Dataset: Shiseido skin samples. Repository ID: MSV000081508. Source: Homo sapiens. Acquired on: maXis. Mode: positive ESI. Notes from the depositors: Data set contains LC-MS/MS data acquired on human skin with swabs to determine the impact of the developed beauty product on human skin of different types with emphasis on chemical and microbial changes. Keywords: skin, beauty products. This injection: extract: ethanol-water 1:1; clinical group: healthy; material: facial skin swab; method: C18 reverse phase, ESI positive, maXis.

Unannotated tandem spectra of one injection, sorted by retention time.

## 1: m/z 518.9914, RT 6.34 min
BEGIN PEAKS
517.3726[100]
507.4907[37]
491.7936[27]
429.7986[23]
277.0092[23]
498.5014[22]
250.0030[22]
494.1701[22]
448.2148[21]
508.4962[20]
268.0709[20]
299.9258[20]
507.5278[19]
474.0543[18]
367.8193[18]
367.1736[17]
335.2592[17]
508.0070[16]
END PEAKS

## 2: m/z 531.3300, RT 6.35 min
BEGIN PEAKS
498.4789[100]
434.8292[55]
378.8685[54]
486.6621[51]
361.1891[47]
529.3004[46]
399.8605[46]
312.7878[43]
391.0776[43]
412.3246[43]
513.8076[42]
365.1402[42]
529.3529[42]
457.1337[40]
471.9833[40]
128.1413[40]
507.5135[39]
514.0704[38]
END PEAKS

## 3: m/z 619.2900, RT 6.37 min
BEGIN PEAKS
540.0132[100]
617.4473[66]
247.9336[64]
405.7994[63]
391.9790[60]
402.1033[59]
384.3509[59]
177.1209[57]
351.9523[55]
311.9466[53]
389.8514[51]
539.3434[51]
186.9614[49]
330.2438[49]
477.8637[48]
588.7673[47]
585.7770[45]
514.9628[44]
END PEAKS

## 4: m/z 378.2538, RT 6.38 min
BEGIN PEAKS
140.0364[100]
321.1889[8]
174.1231[8]
233.0800[8]
317.2149[7]
322.2118[7]
339.8417[6]
290.8806[6]
329.8966[6]
361.2655[6]
317.8595[6]
330.8793[6]
322.9035[6]
111.1215[5]
270.9232[5]
320.8616[5]
340.8495[5]
345.8961[5]
END PEAKS

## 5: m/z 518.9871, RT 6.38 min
BEGIN PEAKS
517.3640[100]
349.7809[31]
494.9836[28]
227.2008[24]
284.0878[24]
492.7888[24]
510.0002[24]
342.8559[23]
384.3626[23]
472.9697[22]
125.1366[21]
358.3615[20]
516.5151[20]
185.9533[20]
427.8972[19]
498.4948[19]
411.9427[19]
231.0061[18]
END PEAKS

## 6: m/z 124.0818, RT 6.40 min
BEGIN PEAKS
124.0879[100]
124.0382[25]
123.0579[12]
123.9419[11]
END PEAKS

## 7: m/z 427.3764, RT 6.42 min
BEGIN PEAKS
324.3272[100]
325.3300[22]
309.2809[15]
408.1869[3]
326.3463[3]
407.1763[3]
397.9618[3]
393.0831[3]
363.0343[2]
385.4117[2]
329.8744[2]
333.1807[2]
391.8613[2]
197.1526[2]
188.9198[2]
324.3981[2]
140.0641[2]
425.1839[2]
END PEAKS

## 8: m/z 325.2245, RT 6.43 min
BEGIN PEAKS
287.9423[100]
154.1192[92]
81.0674[84]
282.9998[84]
310.1075[62]
278.2205[52]
307.2077[42]
114.9139[17]
323.2908[12]
298.1657[11]
END PEAKS

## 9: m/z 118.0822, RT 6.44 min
BEGIN PEAKS
118.0854[100]
100.0258[11]
END PEAKS

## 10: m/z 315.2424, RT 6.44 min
BEGIN PEAKS
297.2439[100]
121.1009[43]
313.2175[40]
241.2114[32]
149.0571[30]
205.1994[30]
173.1026[27]
125.0943[27]
183.1154[24]
135.1160[24]
240.9401[23]
107.0853[18]
255.9409[18]
223.2013[17]
313.1711[16]
149.9443[5]
271.8968[5]
END PEAKS

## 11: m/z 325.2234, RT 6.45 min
BEGIN PEAKS
264.1310[100]
266.1910[59]
323.1879[59]
262.0741[40]
323.2674[16]
82.0435[14]
225.0103[14]
END PEAKS

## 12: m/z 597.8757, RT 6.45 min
BEGIN PEAKS
89.0597[100]
521.3853[73]
227.1987[71]
595.3514[60]
540.2931[59]
297.3153[58]
488.7093[56]
223.1286[55]
553.3865[54]
516.7647[53]
257.2344[51]
151.1488[50]
491.5027[48]
357.2559[47]
590.9075[46]
243.1539[45]
381.1071[45]
560.7389[45]
END PEAKS

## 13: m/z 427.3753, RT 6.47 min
BEGIN PEAKS
324.3251[100]
325.3297[27]
309.2795[4]
326.3399[3]
263.8783[1]
341.3879[1]
386.8849[1]
227.1980[1]
308.9054[1]
425.2885[1]
325.3809[1]
324.3935[1]
133.0825[1]
333.1591[1]
385.1725[1]
END PEAKS

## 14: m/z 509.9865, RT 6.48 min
BEGIN PEAKS
507.4943[100]
89.0610[59]
508.3269[55]
133.0840[50]
177.1098[49]
501.3293[47]
508.2792[32]
232.1282[31]
283.1778[30]
299.1687[30]
195.1271[28]
127.1460[26]
386.2883[26]
411.2758[24]
371.2118[24]
501.8313[24]
502.3302[24]
166.0894[22]
END PEAKS

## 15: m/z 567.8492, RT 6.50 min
BEGIN PEAKS
227.1992[100]
228.2024[17]
103.0751[12]
174.1055[5]
565.3411[4]
165.1601[4]
553.4188[4]
233.0646[4]
133.0865[4]
195.1153[4]
291.8356[3]
565.3951[3]
127.1498[3]
411.2567[3]
377.2120[3]
229.2126[3]
513.3340[3]
109.0979[3]
END PEAKS

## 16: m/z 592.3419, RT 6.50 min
BEGIN PEAKS
227.1979[100]
228.2034[48]
103.0731[31]
385.1837[29]
427.8757[28]
157.1202[27]
590.4109[25]
487.2033[25]
366.9470[22]
459.2861[22]
454.2965[21]
359.2123[21]
504.1452[20]
411.3716[20]
271.2274[20]
321.1738[19]
516.3389[19]
333.1829[19]
END PEAKS

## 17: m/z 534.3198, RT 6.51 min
BEGIN PEAKS
227.1991[100]
228.2003[16]
531.3833[14]
532.3855[14]
103.0779[12]
89.0564[10]
173.1001[6]
288.8483[6]
131.0721[5]
265.1453[5]
293.1713[5]
177.1137[5]
391.7849[5]
422.2606[4]
511.9369[4]
463.2676[4]
413.3816[4]
457.3052[4]
END PEAKS

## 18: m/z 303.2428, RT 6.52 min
BEGIN PEAKS
285.2401[100]
211.2023[82]
95.0841[39]
286.2437[36]
283.1562[28]
285.1708[26]
109.0990[24]
267.1794[19]
85.0996[17]
212.2050[16]
301.1742[16]
137.1305[15]
253.9919[14]
245.0796[12]
249.1700[11]
162.0665[10]
160.9893[9]
301.3340[6]
END PEAKS

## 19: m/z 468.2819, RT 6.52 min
BEGIN PEAKS
177.1084[100]
85.0993[78]
325.2245[78]
373.7032[68]
466.2922[65]
368.8093[54]
465.7931[54]
185.0814[47]
398.1652[47]
316.2221[40]
231.0497[39]
377.2365[39]
458.3086[39]
323.8270[38]
373.2211[38]
382.7647[38]
311.1950[36]
277.0982[33]
END PEAKS

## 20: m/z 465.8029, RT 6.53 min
BEGIN PEAKS
255.0939[100]
387.8395[94]
271.0753[93]
400.2499[93]
113.1363[91]
457.3290[87]
289.1682[85]
352.8947[81]
271.2719[78]
178.1132[76]
103.0743[69]
218.0973[67]
107.0860[55]
227.1931[54]
265.1676[53]
449.7902[53]
258.9246[51]
415.2542[49]
END PEAKS

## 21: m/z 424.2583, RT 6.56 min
BEGIN PEAKS
330.9075[100]
417.5109[96]
421.7702[94]
411.4554[80]
415.6715[79]
324.3242[77]
133.0804[76]
370.8716[76]
392.9551[70]
294.8151[69]
414.2809[66]
328.8664[66]
406.4842[61]
370.1961[60]
348.8650[57]
266.8538[55]
245.9881[52]
422.3191[46]
END PEAKS

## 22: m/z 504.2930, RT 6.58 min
BEGIN PEAKS
227.1974[100]
428.8483[25]
228.2042[22]
488.3208[22]
399.2628[19]
240.9871[19]
343.0583[18]
486.2534[18]
133.0839[17]
336.8970[17]
409.3042[17]
482.9269[17]
488.2142[17]
103.0721[16]
412.6761[16]
501.8257[16]
501.3015[16]
319.1761[15]
END PEAKS

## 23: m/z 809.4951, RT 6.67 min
BEGIN PEAKS
387.8339[100]
549.0864[95]
591.7259[94]
296.9743[84]
593.3390[70]
612.7265[69]
780.4201[65]
505.8272[64]
221.1929[63]
789.4034[62]
331.1575[59]
376.8928[56]
443.1884[54]
374.8139[53]
510.7132[52]
704.9215[48]
649.2341[41]
722.3658[38]
END PEAKS

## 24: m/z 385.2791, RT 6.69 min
BEGIN PEAKS
230.0540[100]
117.9579[82]
325.1950[76]
324.0310[70]
267.1941[65]
369.2771[65]
383.2124[60]
269.1480[59]
351.2714[57]
323.1733[51]
361.0178[50]
369.8957[48]
329.1644[38]
251.0726[31]
207.0079[23]
314.2527[17]
126.0825[16]
END PEAKS

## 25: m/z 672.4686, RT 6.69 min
BEGIN PEAKS
227.2001[100]
228.2031[19]
103.0750[5]
147.0990[5]
655.4562[3]
191.1256[2]
656.4681[2]
177.1440[1]
END PEAKS

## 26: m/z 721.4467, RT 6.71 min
BEGIN PEAKS
227.2067[100]
133.0815[86]
229.2100[86]
718.5546[85]
576.7183[79]
441.2550[74]
536.7772[73]
596.7554[72]
628.9086[72]
718.5128[72]
251.1539[71]
421.1555[70]
228.2008[66]
521.2951[65]
457.7307[63]
522.7211[63]
535.8126[63]
456.0654[60]
END PEAKS

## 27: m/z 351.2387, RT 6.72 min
BEGIN PEAKS
333.1653[100]
343.1340[80]
341.8930[66]
240.0540[66]
308.9033[64]
187.0024[63]
261.2155[62]
294.0776[62]
333.2975[54]
199.0407[53]
143.0231[47]
329.8725[23]
341.2081[16]
END PEAKS

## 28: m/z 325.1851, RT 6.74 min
BEGIN PEAKS
234.1124[100]
189.0389[36]
208.0537[28]
283.1951[27]
203.0901[27]
309.1773[24]
178.8903[24]
227.2086[22]
219.1342[21]
317.8931[21]
203.0611[19]
281.2100[17]
235.2034[15]
272.8879[15]
305.2451[14]
315.0514[13]
285.1409[11]
168.9983[6]
END PEAKS

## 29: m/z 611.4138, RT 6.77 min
BEGIN PEAKS
227.2000[100]
237.0892[23]
271.9289[18]
429.8751[16]
365.9409[14]
104.0748[13]
419.8186[13]
430.2025[13]
408.4759[12]
333.1737[12]
309.2758[12]
494.7979[11]
228.1982[11]
280.1961[11]
546.7628[10]
147.0961[10]
405.1647[10]
405.9841[10]
END PEAKS

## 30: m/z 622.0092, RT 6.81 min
BEGIN PEAKS
619.4402[100]
599.7943[63]
620.4409[61]
374.2732[53]
395.1075[47]
437.8911[43]
248.9175[43]
585.7782[42]
557.1127[42]
374.8014[39]
580.3308[38]
507.7843[38]
155.1020[38]
351.9608[38]
270.9308[36]
525.2987[36]
495.9325[35]
539.9969[35]
END PEAKS

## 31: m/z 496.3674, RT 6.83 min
BEGIN PEAKS
227.1991[100]
228.2020[9]
103.0745[3]
147.1006[2]
229.2079[2]
133.0875[2]
359.2734[2]
479.3567[1]
183.1892[1]
480.3632[1]
477.1843[1]
END PEAKS

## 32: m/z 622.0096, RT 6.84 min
BEGIN PEAKS
619.4514[100]
620.4477[43]
539.9946[35]
221.0783[34]
395.8433[34]
265.8860[33]
360.8595[27]
331.9515[26]
379.8146[24]
461.5190[24]
267.9409[22]
413.9803[22]
606.4747[22]
269.9310[22]
477.9856[22]
250.9740[22]
361.1715[21]
558.0096[21]
END PEAKS

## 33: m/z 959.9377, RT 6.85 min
BEGIN PEAKS
613.3347[100]
673.6100[96]
289.9436[81]
715.2736[79]
379.0062[76]
339.2465[73]
553.8296[71]
423.2876[70]
693.2608[60]
461.7165[57]
880.9670[57]
429.2054[45]
809.9892[44]
957.9858[44]
664.3224[43]
881.6036[43]
644.0142[40]
940.4908[40]
END PEAKS

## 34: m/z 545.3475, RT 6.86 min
BEGIN PEAKS
395.9820[100]
462.8820[77]
315.1902[74]
512.3348[73]
542.3381[68]
187.1429[62]
275.1041[62]
427.1300[59]
317.0999[57]
438.3469[57]
252.9465[56]
208.1441[55]
523.1944[55]
211.9406[54]
311.2920[52]
197.2251[50]
206.1530[50]
427.2072[50]
END PEAKS

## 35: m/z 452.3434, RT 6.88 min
BEGIN PEAKS
227.2008[100]
228.2029[14]
435.3295[6]
103.0744[2]
408.0346[2]
147.0983[2]
436.3386[1]
382.3040[1]
95.0810[1]
228.1517[1]
436.8546[1]
236.1579[1]
387.3280[1]
229.2170[1]
368.8758[1]
END PEAKS

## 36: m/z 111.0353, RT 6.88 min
BEGIN PEAKS
79.0160[100]
97.0273[51]
87.0047[40]
99.9864[12]
88.0355[5]
END PEAKS

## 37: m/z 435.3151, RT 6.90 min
BEGIN PEAKS
227.2010[100]
228.2047[15]
103.0716[11]
97.0934[8]
229.2092[6]
320.8818[6]
229.2726[5]
353.2067[5]
354.1974[5]
388.2515[5]
421.3571[5]
433.2956[5]
323.2157[5]
369.2650[5]
400.8519[4]
257.2072[3]
416.3246[3]
307.1853[3]
END PEAKS

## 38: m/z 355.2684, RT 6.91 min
BEGIN PEAKS
263.2303[100]
245.2269[94]
205.9154[61]
123.1179[54]
331.3003[51]
308.9088[47]
337.2878[46]
170.8578[44]
282.3012[41]
333.2910[35]
117.0713[35]
165.1582[30]
246.9266[29]
341.2320[29]
151.0011[28]
336.9453[28]
338.2873[26]
221.1040[26]
END PEAKS

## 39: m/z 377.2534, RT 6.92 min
BEGIN PEAKS
245.1185[100]
335.1965[81]
319.2141[70]
307.9355[66]
195.1171[63]
235.9034[61]
264.9298[61]
107.0683[51]
227.0541[42]
319.1546[27]
233.7583[23]
233.7957[18]
END PEAKS

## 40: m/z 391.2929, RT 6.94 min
BEGIN PEAKS
227.2005[100]
228.2047[34]
346.3769[14]
223.1128[12]
355.8477[11]
247.0833[11]
376.2454[11]
209.1440[11]
370.8930[10]
267.1640[9]
103.0712[9]
175.1356[8]
375.9937[8]
349.2348[8]
389.2431[8]
371.1989[7]
339.2207[6]
230.2098[3]
END PEAKS

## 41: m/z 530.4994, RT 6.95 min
BEGIN PEAKS
498.4966[100]
335.2356[97]
471.2195[89]
318.9207[71]
303.1777[69]
405.2509[68]
519.5126[68]
516.9970[63]
516.5062[62]
269.9145[58]
223.8927[57]
321.1887[53]
528.4042[53]
495.3668[52]
356.2848[48]
457.3688[47]
497.0950[46]
509.1099[44]
END PEAKS

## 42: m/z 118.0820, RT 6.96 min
BEGIN PEAKS
118.0828[100]
100.0224[20]
END PEAKS

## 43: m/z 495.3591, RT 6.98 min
BEGIN PEAKS
303.1828[100]
285.1703[27]
479.3329[15]
229.2144[14]
257.1555[14]
167.0785[13]
273.1845[12]
284.8668[12]
414.9811[12]
480.2749[12]
273.8527[12]
247.1460[12]
381.2226[11]
480.3249[11]
304.1871[10]
380.8137[10]
493.4061[10]
218.9307[9]
END PEAKS

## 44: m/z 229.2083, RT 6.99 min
BEGIN PEAKS
103.0727[100]
170.0721[75]
80.9424[68]
172.1393[68]
196.0775[66]
101.0632[61]
191.9388[58]
84.1151[57]
121.0893[55]
81.0690[51]
111.0757[50]
99.0780[47]
210.9153[37]
END PEAKS

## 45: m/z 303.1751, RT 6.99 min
BEGIN PEAKS
285.1722[100]
262.9171[59]
301.1956[56]
296.1581[55]
268.1587[47]
279.1658[44]
287.1990[36]
267.1575[34]
286.1750[32]
213.0899[29]
215.0934[24]
101.9207[10]
164.1702[10]
END PEAKS

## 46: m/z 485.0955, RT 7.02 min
BEGIN PEAKS
311.9090[100]
403.2798[97]
465.2231[96]
438.3442[87]
107.0832[80]
441.2729[76]
450.8316[75]
467.8189[72]
389.8523[68]
101.0606[61]
190.0832[59]
247.0507[58]
251.1746[57]
353.2589[57]
315.2222[53]
423.3370[52]
447.9010[52]
293.9030[51]
END PEAKS

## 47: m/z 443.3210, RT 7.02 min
BEGIN PEAKS
320.1886[100]
370.8813[82]
192.0371[78]
441.2487[76]
363.8593[67]
169.1196[66]
195.0666[66]
317.1693[66]
244.1614[65]
423.2311[64]
332.8874[57]
357.8356[56]
347.3148[55]
301.8852[52]
91.0723[39]
89.1163[17]
173.7869[17]
248.7472[17]
END PEAKS

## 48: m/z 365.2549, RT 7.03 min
BEGIN PEAKS
227.2039[100]
180.9293[50]
205.1710[50]
333.9010[45]
197.0616[42]
363.2898[41]
222.0557[39]
228.1976[33]
90.9720[33]
228.1167[15]
88.0368[8]
139.8638[8]
238.7487[8]
END PEAKS

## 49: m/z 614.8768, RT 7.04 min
BEGIN PEAKS
255.2352[100]
603.9225[42]
89.0602[32]
553.2424[28]
273.1451[24]
350.9116[23]
191.1277[22]
366.2816[21]
157.1235[21]
581.8487[21]
133.0839[20]
506.3701[19]
612.3366[18]
378.2282[18]
548.0392[18]
311.2878[17]
186.9144[17]
613.3317[16]
END PEAKS

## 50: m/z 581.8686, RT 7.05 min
BEGIN PEAKS
255.2310[100]
256.2321[16]
581.8627[12]
89.0594[6]
333.2098[6]
257.2356[6]
199.1381[5]
545.1967[5]
340.2647[5]
333.1862[4]
457.3343[4]
377.2141[4]
441.3498[4]
368.2855[4]
107.0876[4]
263.0799[4]
420.2356[4]
104.0773[4]
END PEAKS

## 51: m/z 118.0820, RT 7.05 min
BEGIN PEAKS
100.0305[100]
END PEAKS

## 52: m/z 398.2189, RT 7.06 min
BEGIN PEAKS
149.0217[100]
240.1013[30]
268.0992[22]
266.0781[18]
370.2065[11]
233.1132[11]
252.0653[10]
396.3641[7]
150.0281[7]
239.0943[7]
136.1206[7]
296.1229[6]
232.0869[6]
234.1262[5]
354.1799[5]
314.1345[5]
209.0540[4]
270.0876[4]
END PEAKS

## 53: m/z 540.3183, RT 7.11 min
BEGIN PEAKS
255.2317[100]
537.8570[17]
256.2310[14]
538.3661[12]
103.0762[8]
211.2040[5]
255.2765[4]
377.2108[4]
527.0057[4]
537.3365[4]
317.1960[3]
293.2037[3]
353.8327[3]
251.0816[3]
350.8618[3]
244.1448[3]
299.2657[3]
147.0984[2]
END PEAKS

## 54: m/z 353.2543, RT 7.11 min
BEGIN PEAKS
152.0764[100]
262.9200[94]
153.0962[92]
241.0707[88]
167.0382[81]
290.8341[73]
321.1262[72]
144.9983[69]
351.2070[66]
237.1161[64]
243.1078[62]
332.2491[62]
219.0143[59]
332.1579[58]
349.9000[55]
333.2283[50]
313.1792[45]
333.1821[43]
END PEAKS

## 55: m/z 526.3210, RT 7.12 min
BEGIN PEAKS
255.2316[100]
177.1096[14]
103.0762[11]
147.1021[10]
256.2358[9]
510.0076[7]
491.3046[7]
159.1082[6]
343.2806[6]
523.6559[6]
151.0844[6]
465.3246[6]
89.0561[6]
308.9688[6]
493.3169[5]
273.9958[5]
104.0772[5]
252.9116[5]
END PEAKS

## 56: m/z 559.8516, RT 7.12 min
BEGIN PEAKS
255.2320[100]
305.1585[31]
311.2986[28]
173.1392[25]
217.1941[19]
283.2600[19]
498.3706[18]
441.1286[18]
385.9820[18]
498.1225[16]
445.2665[16]
113.0728[15]
183.1521[15]
450.7379[15]
326.1567[14]
191.1786[13]
425.2065[13]
461.3232[13]
END PEAKS

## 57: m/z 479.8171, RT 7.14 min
BEGIN PEAKS
133.0835[100]
255.2333[75]
131.0972[36]
443.2156[33]
377.2131[29]
280.9174[27]
111.1140[26]
103.0705[25]
367.2530[25]
313.1744[25]
275.1324[24]
375.2588[22]
226.9576[22]
309.1921[22]
419.1954[19]
247.0799[17]
468.8435[17]
447.2998[16]
END PEAKS

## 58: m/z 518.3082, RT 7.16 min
BEGIN PEAKS
326.8524[100]
498.4843[86]
133.0832[81]
463.2597[76]
513.2951[71]
267.2153[70]
339.2225[69]
322.9706[66]
135.0875[65]
515.8618[65]
516.2762[64]
186.9883[58]
465.8512[57]
507.4853[57]
255.2315[54]
295.0869[52]
376.2126[50]
256.2300[48]
END PEAKS

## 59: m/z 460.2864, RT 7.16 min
BEGIN PEAKS
255.2291[100]
133.0822[29]
103.0746[23]
109.1015[15]
397.3086[15]
147.0994[13]
221.1386[13]
457.3362[12]
211.2251[12]
327.2166[12]
455.2919[12]
325.3056[12]
256.2413[11]
313.1619[11]
385.2416[10]
329.2116[9]
457.3112[9]
376.2931[9]
END PEAKS

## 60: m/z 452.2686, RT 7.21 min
BEGIN PEAKS
255.2305[100]
256.2325[32]
199.1044[13]
211.2072[12]
212.2055[10]
427.2710[9]
449.7667[9]
247.0853[8]
85.1004[8]
221.1341[8]
325.2248[7]
317.2033[7]
450.3224[7]
188.1534[7]
235.1492[6]
280.2693[6]
385.2218[6]
387.3186[6]
END PEAKS
